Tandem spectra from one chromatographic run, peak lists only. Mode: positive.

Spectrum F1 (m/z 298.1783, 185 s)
TOP: 126.088
HIGH: 298.183	125.080	83.081
MID: 286.167	285.130	271.142	269.122	262.869	247.153	240.993	225.145	211.121	186.089	178.095	174.955	168.998	166.086	150.088	143.104	124.070	105.032

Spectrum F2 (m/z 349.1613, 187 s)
TOP: 347.181	347.106	318.135	291.116	290.977	255.091	148.067	141.162	135.114
HIGH: 315.188	311.945	295.122	287.126	278.975	277.150	276.158	203.039	198.019	195.097	177.089	172.076	120.978

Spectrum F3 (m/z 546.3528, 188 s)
TOP: 337.106
HIGH: 546.358	233.077
MID: 543.308	529.313	500.994	428.274	422.195	393.138	366.026	350.104	347.083	338.115	338.046	298.169	189.128	166.087	160.019	148.120	133.082	119.087	89.055

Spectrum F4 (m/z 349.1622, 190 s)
TOP: 349.163
MID: 347.180	347.121	338.762	333.209	318.684	305.102	303.072	265.104
LOW: 339.194	333.172	332.137	326.092	325.989	320.164	296.939	275.113	257.056	229.155	214.061	209.114	148.090

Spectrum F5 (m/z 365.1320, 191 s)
TOP: 365.136
LOW: 363.206	363.178	349.213	349.174	317.198	312.082	302.218	301.151	294.203	289.006	284.106	271.089	261.168	252.158	252.100	241.131	192.096	161.000	153.089	152.108	79.048

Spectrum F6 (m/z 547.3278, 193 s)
TOP: 337.103
MID: 545.312	544.351	526.130	515.302	482.127	459.048	445.661	420.222	406.325	387.055	380.123	379.012	336.691	306.801	264.026	234.078	221.065	202.104	199.086	184.093	109.055

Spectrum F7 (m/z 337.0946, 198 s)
TOP: 335.183
MID: 328.372	319.179	292.157	276.194	216.137
LOW: 303.176	294.223	283.068	277.113	277.066	251.169	230.060	210.018	176.068	167.011

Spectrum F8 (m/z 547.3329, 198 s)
TOP: 547.329	337.102
HIGH: 338.108	299.180
MID: 545.342	545.296	518.732	500.028	489.066	488.276	439.116	426.266	425.262	424.259	423.252	393.168	371.088	301.197	300.171	240.081	239.113	233.076

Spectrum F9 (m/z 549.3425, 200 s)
TOP: 549.345	300.183
HIGH: 547.324	425.268	337.105	299.176
MID: 546.338	540.696	457.089	424.266	366.149	355.259	338.106	337.199	301.182	261.106	244.069	233.072	223.129	195.022	190.126	177.108

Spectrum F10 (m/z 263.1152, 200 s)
TOP: 261.109
MID: 242.131	231.084	223.116	220.101	215.120	201.113	196.080	190.094	179.140	178.939	155.982	154.977	150.913	149.135
LOW: 245.070	243.041	224.124	207.050	168.142	139.026	84.957

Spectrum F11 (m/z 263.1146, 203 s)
TOP: 261.109
HIGH: 263.115

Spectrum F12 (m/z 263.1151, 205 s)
TOP: 261.108
HIGH: 263.114

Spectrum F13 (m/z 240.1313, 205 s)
TOP: 163.074
HIGH: 105.030
MID: 164.076	117.088

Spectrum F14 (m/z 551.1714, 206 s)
TOP: 331.062
HIGH: 515.193	333.064
MID: 551.175	549.399	549.355	549.303	549.267	516.201	353.125	338.104	332.064	313.090	313.051	295.083	277.077	261.107	215.023	198.137	197.009	178.999	160.990

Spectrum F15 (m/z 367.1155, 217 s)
TOP: 367.114	365.131
MID: 365.215	365.063	353.738	349.301	337.118	299.174	180.990	150.065	126.092	107.078
LOW: 365.278	301.021	287.244	251.032	236.039	211.135	200.068	138.088	123.040	80.020

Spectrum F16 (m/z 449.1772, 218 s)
TOP: 449.180
MID: 447.280	447.242	333.097	234.084	227.124	83.083
LOW: 433.221	429.245	413.296	365.162	352.119	323.132	312.721	304.190	303.239	301.182	275.151	246.175	229.063	209.084	173.067

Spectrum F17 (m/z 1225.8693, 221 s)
TOP: 817.583	373.274
HIGH: 818.585	355.264
MID: 819.587	799.573	374.278	356.267
LOW: 800.578	391.285

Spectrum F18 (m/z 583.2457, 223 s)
TOP: 583.244
HIGH: 581.381	297.122
MID: 580.339	547.340	524.212	479.069	456.153	407.288	394.182	353.249	343.151	337.209	336.170	291.163	289.102	232.109	228.158	215.178	213.117	187.143	102.065

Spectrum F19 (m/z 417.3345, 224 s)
TOP: 417.340	399.331
MID: 415.275	415.226	400.348	399.377	395.266	383.287	383.203	381.305	358.278	357.276	344.262	321.667	295.100	279.031	271.213	254.197	171.103	155.141	109.066	79.050

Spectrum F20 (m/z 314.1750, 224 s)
TOP: 149.057
HIGH: 314.173	229.085
MID: 169.060	150.060	123.075	105.029
LOW: 253.063	181.119	112.075

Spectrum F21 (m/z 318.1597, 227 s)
TOP: 180.100
MID: 318.164	307.150	305.183	303.168	288.146	256.258	255.125	253.136	242.050	224.065	222.041	221.153	208.114	206.049	181.104	158.993	150.062	149.068	140.098	135.116	83.081

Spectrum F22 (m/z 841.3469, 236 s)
TOP: 841.351
MID: 839.514	823.431	782.332	781.323	759.089	721.303	661.288	625.479	439.148	309.183
LOW: 837.249	798.284	633.021	601.217	590.283	575.324	518.749	437.260	429.209	307.212	207.128

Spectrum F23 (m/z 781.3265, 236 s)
TOP: 781.333
HIGH: 722.306	721.304	391.286	373.275	357.282
MID: 743.390	657.234	573.369	559.344	473.187	459.239	413.272	392.272	374.276	355.270	339.262	337.251	310.260	309.255	231.057	157.097

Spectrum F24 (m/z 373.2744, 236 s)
TOP: 355.264	309.258
HIGH: 357.278	337.249	310.261
MID: 371.279	363.176	356.254	353.201	339.273	319.241	295.263	259.174	246.156	213.162	211.151	187.147	161.130	159.118	149.059	145.099	135.108

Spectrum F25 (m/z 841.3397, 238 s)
TOP: 841.341
MID: 839.184	783.325	782.364	782.315	781.333	722.299	687.048	659.279	625.520	598.376	522.100	502.243	459.229	427.199	421.789	391.154	247.111	237.156	227.061	179.066	173.139

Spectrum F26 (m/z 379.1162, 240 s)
TOP: 379.116
MID: 377.230	377.206	370.029	362.145	357.256	301.103	296.989	285.062	215.035	200.990	163.107	151.078	149.092	133.085	119.096
LOW: 371.201	352.089	343.234	324.021	227.138	224.079

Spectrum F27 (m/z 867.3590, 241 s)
TOP: 867.361
MID: 828.501	819.055	808.348	807.337	748.318	672.208	656.972	621.815	537.549	478.315	454.168	453.170	437.198	417.130	388.290	383.054	337.110	333.215	314.155	301.183	299.145

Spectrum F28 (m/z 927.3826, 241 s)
TOP: 927.380
MID: 922.996	916.307	869.364	868.355	867.352	851.708	583.063	177.097
LOW: 924.992	910.399	772.208	748.706	687.295	591.105	581.087	567.256	535.185	515.326	424.364	391.086	218.114

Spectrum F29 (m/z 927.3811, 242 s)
TOP: 927.384
MID: 869.366	868.382	867.385	687.335	644.048	437.192	436.741	366.195
LOW: 925.510	811.356	802.208	687.300	549.048	542.257	526.768	509.709	432.337	372.691	285.097	269.044	126.086

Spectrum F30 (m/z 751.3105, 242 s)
TOP: 437.193
HIGH: 438.200
MID: 439.198
LOW: 337.109	335.219	81.030

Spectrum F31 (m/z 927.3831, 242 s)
TOP: 927.385
HIGH: 867.359
MID: 808.326	807.338	712.148
LOW: 924.402	895.165	868.378	808.291	687.015	586.658	545.320	512.159	508.241	507.229	467.314	409.233	357.162	307.017	305.193	213.114	194.110

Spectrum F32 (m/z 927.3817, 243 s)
TOP: 927.380
MID: 868.355	867.363	712.032	670.704	550.340	506.142	421.236	195.100	138.080
LOW: 884.036	881.023	740.041	567.254	536.964	509.249	503.288	381.148	358.297	269.049	239.153	156.059

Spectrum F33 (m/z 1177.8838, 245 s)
TOP: 357.279
HIGH: 786.595	785.592	375.289	358.283
MID: 787.599	376.293
LOW: 393.300

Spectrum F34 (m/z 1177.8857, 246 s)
TOP: 357.279
HIGH: 785.592	375.289	358.283
MID: 786.595	393.304	376.294
LOW: 787.605

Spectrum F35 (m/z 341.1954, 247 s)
TOP: 341.196
HIGH: 339.264	163.074
MID: 339.244	339.164	339.112	323.206	321.255	305.207	289.219	273.135	269.135	240.228	223.203	215.183	211.111	184.117	171.100	155.105	125.093
LOW: 322.262	282.986

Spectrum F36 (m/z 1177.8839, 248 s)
TOP: 785.593	357.279
HIGH: 786.597	375.290	358.283
MID: 787.598	767.582	376.293
LOW: 339.270

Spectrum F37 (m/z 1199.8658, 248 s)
TOP: 807.573	415.283
HIGH: 808.578	416.286
MID: 809.583	433.293
LOW: 417.289

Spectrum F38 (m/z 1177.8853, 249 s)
TOP: 786.597	785.592	357.279
HIGH: 375.290	358.283
MID: 787.599	767.584	376.292
LOW: 339.269

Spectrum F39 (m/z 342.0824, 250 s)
TOP: 283.026	149.058	105.030
HIGH: 342.082	265.013
MID: 340.112	285.027	284.026	281.029	238.998	150.062	106.033
LOW: 267.016	220.989	212.984	163.074

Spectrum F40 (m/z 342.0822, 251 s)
TOP: 283.025	149.058	105.030
MID: 342.083	340.112	285.026	284.030	281.032	266.016	265.016	239.000	182.973	150.062

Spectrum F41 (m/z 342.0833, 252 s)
TOP: 283.026	149.057	105.030
HIGH: 342.084	265.015	238.998	163.073
MID: 340.114	339.134	339.108	322.260	285.033	284.029	281.028	267.016	220.985	194.975	182.969	150.064	106.036
LOW: 267.990	196.950

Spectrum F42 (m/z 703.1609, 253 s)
TOP: 407.059
HIGH: 701.372	409.056	408.065	389.192
MID: 544.260	534.661	515.190	413.006	411.052	410.059	407.101	391.231	390.058	389.699	389.051	359.168	337.114	334.097	325.147	267.050	133.081

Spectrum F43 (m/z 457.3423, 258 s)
TOP: 457.338
HIGH: 455.274	447.344	437.755	423.219	383.324	358.041	337.102	314.278	284.289	255.177	246.190	243.079	215.103	181.080	149.054	137.130	109.062
MID: 335.225	313.280	287.196	131.078

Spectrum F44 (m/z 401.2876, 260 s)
TOP: 401.288
MID: 399.303	345.139
LOW: 386.239	385.306	385.253	370.084	367.027	357.007	346.152	335.987	328.003	321.865	316.985	305.980	287.222	276.086	267.061	233.064	185.047	163.135	147.112

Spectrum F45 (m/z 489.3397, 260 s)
TOP: 489.341
MID: 487.335	473.363	442.288	429.227	385.892	342.089	334.940	268.138	261.102	257.066	253.159	233.153	178.165	134.106
LOW: 487.232	385.399	383.343	371.178	312.211	195.128	141.085

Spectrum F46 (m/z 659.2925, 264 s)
TOP: 345.180
HIGH: 337.106
MID: 657.374	649.370	423.240	397.226	385.101	346.186	343.225	338.104	177.112
LOW: 656.344	471.034	440.523	409.775	406.249	405.073	402.395	365.130	289.123	241.164	126.095

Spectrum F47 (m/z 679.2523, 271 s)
TOP: 365.137	337.104
MID: 676.398	366.138	338.111
LOW: 676.904	339.112	177.116

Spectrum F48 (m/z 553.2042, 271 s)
TOP: 553.205
MID: 551.651	551.565	551.317	193.092	149.062
LOW: 551.386	550.986	550.835	550.662	550.382	550.319	550.081	543.064	533.247	497.361	407.275	333.094	267.159	166.089	163.090	124.074

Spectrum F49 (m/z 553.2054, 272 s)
TOP: 553.204
MID: 551.653	551.569	551.325	333.092
LOW: 550.608	550.449	545.281	539.289	532.377	470.269	437.295	405.265	350.704	334.097	276.152	254.145	210.119	166.095	149.059	146.099	121.064

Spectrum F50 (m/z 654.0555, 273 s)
TOP: 654.049
MID: 652.386	652.047	365.136	133.085
LOW: 625.694	495.257	451.232	407.211	362.124	353.177	337.111	311.223	291.228	265.811	265.170	265.145	221.133	188.102	177.112	89.059	85.096

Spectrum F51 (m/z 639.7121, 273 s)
TOP: 639.708	365.137
HIGH: 637.366	366.140	297.167
MID: 638.046	637.704	298.170	177.113	144.077	89.057
LOW: 451.234	291.234	254.140	247.203	232.126	210.117	188.105	166.087	163.072	133.083	124.080

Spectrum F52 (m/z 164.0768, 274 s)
TOP: 105.030
HIGH: 164.077
MID: 106.034

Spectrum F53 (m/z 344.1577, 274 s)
TOP: 163.074
MID: 164.077	105.030

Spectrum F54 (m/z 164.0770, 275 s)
TOP: 105.030
HIGH: 164.076
MID: 106.033

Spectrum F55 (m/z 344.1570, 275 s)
TOP: 163.074
MID: 164.077	105.030

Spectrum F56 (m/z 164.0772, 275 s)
TOP: 105.030
HIGH: 164.078
MID: 106.034

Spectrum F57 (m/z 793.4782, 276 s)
TOP: 793.474
MID: 791.494	790.989	133.083
LOW: 790.460	455.225	365.137	335.255	309.193	291.230	265.164	247.204	243.148	232.127	221.142	190.118	188.102	177.110	166.088	155.098	117.088	89.057

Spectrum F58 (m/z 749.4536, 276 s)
TOP: 749.447
MID: 747.468	746.965	177.111	133.084
LOW: 746.443	686.897	309.189	291.230	265.164	247.205	243.150	221.138	199.124	175.095	165.090	155.096	131.068	127.145	89.056	87.041	85.097

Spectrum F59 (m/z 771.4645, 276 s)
TOP: 771.461
MID: 769.481	768.979	177.110	133.083
LOW: 768.448	738.958	433.045	427.106	365.138	335.261	292.235	291.235	265.163	247.205	243.151	221.139	188.100	144.076	131.068	89.056	87.041

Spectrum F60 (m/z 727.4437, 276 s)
TOP: 727.435
MID: 725.456	724.955	177.111	133.083
LOW: 724.427	716.447	309.191	292.236	291.230	265.165	247.204	243.152	221.138	212.130	199.121	188.102	166.088	155.100	131.068	127.146	89.056

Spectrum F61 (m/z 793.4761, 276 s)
TOP: 793.474
MID: 791.496	790.993
LOW: 790.467	760.473	455.225	451.234	365.137	335.263	309.189	291.228	265.165	232.130	210.115	199.125	188.100	177.110	166.087	163.074	133.084	89.056	87.042

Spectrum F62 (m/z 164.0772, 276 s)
TOP: 105.030
HIGH: 164.077
MID: 106.034

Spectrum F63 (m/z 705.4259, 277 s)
TOP: 365.136
HIGH: 705.422
MID: 366.139

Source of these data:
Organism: Homo sapiens
MS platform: maXis
Clinical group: healthy
Material: feces
Dataset: DrugMetabolism
Repository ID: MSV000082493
